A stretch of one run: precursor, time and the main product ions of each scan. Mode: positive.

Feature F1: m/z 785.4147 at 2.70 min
99.044 1
133.089 2
145.059 1
159.111 1
177.115 2
183.146 1
186.085 1
439.246 1
542.264 1
567.288 1
571.297 1
767.465 2
781.889 1
785.413 100

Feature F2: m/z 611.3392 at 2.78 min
87.045 18
89.060 69
110.070 13
111.046 12
133.086 100
137.058 12
151.036 17
155.070 15
177.112 28
181.044 14
238.182 26
243.121 11
271.148 19
343.159 19
349.188 12
359.162 32
360.164 28
394.220 13
465.220 18
466.232 61
467.238 24
481.258 12
483.224 15
591.323 17
608.312 71
608.824 28
609.260 12
609.314 53

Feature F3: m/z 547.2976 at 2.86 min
84.080 25
89.058 29
133.086 76
137.059 75
151.041 37
161.059 31
166.086 24
177.114 30
180.101 70
205.093 33
220.108 36
243.125 31
271.098 25
277.101 36
305.159 30
343.153 33
349.186 44
393.213 67
437.232 78
438.243 37
468.294 27
481.269 100
482.270 38
525.290 98
526.297 32
545.286 73
545.343 34
545.622 39

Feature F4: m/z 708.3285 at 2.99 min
84.082 2
137.059 3
147.045 5
151.039 41
152.040 4
203.068 1
293.084 2
311.092 1
337.112 1
340.159 1
355.116 2
396.180 16
397.182 5
410.196 19
411.198 5
439.231 3
467.256 5
468.255 3
563.268 1
611.276 12
612.276 5
613.290 100
614.294 45
615.300 9
616.301 2
645.003 1
706.302 3
708.325 29

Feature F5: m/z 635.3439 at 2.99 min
140.068 4
151.041 5
299.140 7
301.156 4
333.184 5
338.133 4
348.205 12
357.137 8
358.157 8
387.192 100
388.196 24
392.199 6
406.209 8
421.245 4
464.220 54
465.225 41
466.231 29
467.224 9
468.209 8
510.260 20
511.269 13
589.299 21
590.298 7
591.306 6
603.262 4
632.317 5
633.351 6
635.351 4

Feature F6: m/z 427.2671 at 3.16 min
81.072 5
133.065 5
151.039 13
152.042 8
159.118 5
166.086 9
202.109 6
237.150 4
245.103 4
258.112 4
259.107 4
297.109 4
311.135 5
323.131 4
355.122 4
356.271 4
395.111 5
397.176 4
427.267 100

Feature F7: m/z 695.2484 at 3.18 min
125.059 3
137.060 19
138.063 2
151.039 100
152.042 10
163.039 8
175.075 5
189.091 3
193.050 5
211.061 5
217.085 3
259.096 14
260.099 3
262.105 3
277.086 6
280.119 5
308.104 3
309.112 11
321.112 3
339.123 3
347.127 3
359.129 2
361.140 3
471.145 18
472.149 4
481.162 3
483.179 5
499.172 5

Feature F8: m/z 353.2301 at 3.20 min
108.020 4
117.069 7
137.059 5
145.066 16
149.058 4
151.039 100
151.074 6
173.060 9
177.092 16
190.062 24
191.071 8
205.086 50
233.080 14
247.075 6
251.107 4
257.079 5
264.078 7
279.102 10
281.082 4
285.075 7
292.072 4
296.105 25
300.099 14
307.094 6
309.078 4
311.128 13
329.138 8
353.229 14

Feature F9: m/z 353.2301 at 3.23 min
117.071 6
137.059 9
145.065 20
147.044 5
151.039 100
151.076 8
157.065 8
165.994 5
173.058 10
177.092 14
187.074 6
190.061 21
191.073 6
205.086 44
218.058 6
233.082 17
236.081 8
264.081 10
269.108 8
279.104 7
285.079 7
287.116 8
296.104 20
300.096 10
307.098 6
311.127 12
336.198 5
353.228 47

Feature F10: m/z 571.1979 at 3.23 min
131.050 6
137.061 13
151.039 100
152.046 7
203.073 7
218.084 7
219.070 5
231.065 18
243.099 6
245.079 7
269.080 10
296.105 7
297.111 11
298.121 6
321.112 18
322.119 9
373.108 6
374.118 6
386.120 5
389.137 6
391.120 5
397.104 5
429.140 10
447.145 6
525.196 6
534.322 7
553.178 7
569.173 7

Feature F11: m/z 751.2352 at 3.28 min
137.060 2
151.039 8
152.047 3
173.021 2
227.068 14
259.096 2
339.134 2
344.257 4
350.132 2
355.262 3
361.290 16
362.291 6
375.142 3
376.154 3
379.115 63
379.298 19
380.122 10
380.300 5
381.128 3
393.296 3
395.111 100
396.044 2
396.114 23
397.116 3
401.279 7
605.308 2
749.224 9
751.236 18

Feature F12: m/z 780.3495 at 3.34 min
147.044 13
151.040 19
208.097 36
209.100 7
396.185 4
411.187 5
481.107 4
482.265 6
605.085 5
614.279 6
616.298 21
617.303 12
632.287 4
634.312 100
635.317 57
636.321 15
681.214 4
777.278 13
778.285 4
778.352 4
780.346 9
